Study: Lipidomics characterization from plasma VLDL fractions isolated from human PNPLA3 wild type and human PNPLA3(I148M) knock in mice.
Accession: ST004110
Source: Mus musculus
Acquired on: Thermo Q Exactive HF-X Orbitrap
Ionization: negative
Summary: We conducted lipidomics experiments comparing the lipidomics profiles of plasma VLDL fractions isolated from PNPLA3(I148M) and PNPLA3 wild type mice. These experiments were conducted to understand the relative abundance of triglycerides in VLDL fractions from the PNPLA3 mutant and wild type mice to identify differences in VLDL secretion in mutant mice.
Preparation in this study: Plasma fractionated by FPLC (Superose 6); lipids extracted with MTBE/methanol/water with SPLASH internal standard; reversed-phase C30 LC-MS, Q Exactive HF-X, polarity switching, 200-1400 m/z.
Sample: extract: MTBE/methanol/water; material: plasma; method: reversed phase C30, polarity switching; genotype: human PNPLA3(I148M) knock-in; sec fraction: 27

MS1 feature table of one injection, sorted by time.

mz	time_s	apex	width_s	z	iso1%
224.8689	567	1.2e5	28	-	-
249.0233	568	1.5e5	50	-	-
353.9547	569	9.4e4	48	-	-
610.8430	569	7.6e4	33	-	-
362.9415	572	8.0e4	25	-	-
582.9087	573	7.8e4	38	-	-
579.3910	577	1.4e5	7	-	-
311.1692	577	8.1e4	50	-	-
330.1119	578	1.0e5	38	-	-
250.1598	578	9.5e4	87	-	-
446.9062	579	1.5e5	46	-	-
248.7300	579	8.9e4	18	-	-
346.9974	580	9.0e4	15	-	-
248.9369	581	1.5e5	11	-	-
249.9639	581	1.0e5	9	-	-
299.0980	581	8.2e4	41	-	-
247.7953	581	7.5e4	53	-	-
514.9215	581	7.0e4	7	-	-
358.8993	582	3.4e5	4	-	-
249.0504	582	3.4e5	4	-	-
312.9112	582	3.1e5	4	-	-
359.1082	584	7.9e4	32	-	-
372.1276	584	7.4e4	8	-	-
500.9067	584	7.0e4	15	-	-
552.9424	586	8.7e4	23	-	-
472.9360	586	7.9e4	23	-	-
540.8575	586	7.2e4	11	-	-
249.1175	588	1.0e5	33	-	-
249.9641	588	7.4e4	8	-	-
233.9309	589	2.1e5	6	-	-
314.9093	589	1.4e5	6	-	-
350.8675	590	2.4e5	11	-	-
207.9309	590	1.7e5	7	-	-
236.9296	590	1.3e5	23	-	-
248.8305	591	1.0e5	7	-	-
208.0725	594	1.0e5	8	-	-
249.0020	595	3.4e5	55	-	-
249.1164	596	8.6e4	5	-	-
244.1138	597	8.7e4	45	-	-
343.1239	597	8.3e4	8	-	-
262.9895	598	1.0e5	55	-	-
230.0415	598	7.2e4	42	-	-
243.0605	602	7.5e4	29	-	-
249.0403	603	2.5e5	6	-	-
224.8653	604	1.4e5	21	-	-
642.8073	604	7.7e4	29	-	-
248.9370	604	1.7e5	19	-	-
249.1171	604	1.0e5	14	-	-
482.9575	604	8.7e4	31	-	-
747.6172	605	7.7e4	12	-	-
362.8760	606	8.3e4	11	-	-
219.0983	606	7.0e4	4	-	-
242.1765	607	8.5e4	23	-	-
552.9422	607	8.0e4	6	-	-
249.1198	608	7.4e4	12	-	-
249.9639	608	7.3e4	6	-	-
514.9212	608	7.1e4	11	-	-
582.8815	610	7.7e4	6	-	-
440.8895	612	8.1e4	6	-	-
224.8668	613	1.0e5	12	-	-
652.8286	615	9.7e4	50	-	-
249.9639	615	9.1e4	6	-	-
248.8308	618	1.1e5	38	-	-
848.5462	618	9.5e4	11	-	-
280.0899	619	8.5e4	110	-	-
701.5855	619	2.8e5	37	1	62
248.9368	619	1.4e5	12	-	-
769.5727	619	1.1e5	22	-	-
838.9487	619	8.7e4	67	-	-
249.0098	620	1.7e5	7	-	-
719.5362	621	2.2e5	9	1	28
367.1351	621	1.0e5	9	-	-
346.9975	622	1.0e5	28	-	-
311.1691	622	7.8e4	10	-	-
582.8822	622	7.6e4	20	-	-
219.0983	623	7.8e4	6	-	-
353.9547	624	1.1e5	77	-	-
414.9853	624	7.3e4	6	-	-
415.9249	625	7.5e4	17	-	-
552.9426	626	8.6e4	30	-	-
330.1121	627	1.0e5	19	-	-
248.8270	627	9.8e4	19	-	-
642.8069	627	7.1e4	21	-	-
384.9484	627	7.0e4	15	-	-
822.5301	627	9.1e4	8	-	-
294.9538	628	8.4e4	27	-	-
212.9107	629	2.3e5	7	-	-
362.9414	629	8.1e4	45	-	-
393.9436	629	7.4e4	10	-	-
824.5462	630	3.0e5	10	1	41
248.9323	631	1.1e5	8	-	-
304.9143	632	9.4e4	26	-	-
249.1195	632	9.4e4	7	-	-
290.1195	632	7.2e4	8	-	-
458.8945	633	7.3e4	12	-	-
249.9639	634	1.0e5	17	-	-
299.0979	635	9.4e4	20	-	-
224.8657	635	1.5e5	18	-	-
756.9460	636	8.0e4	28	-	-
749.5463	637	9.3e4	8	-	-
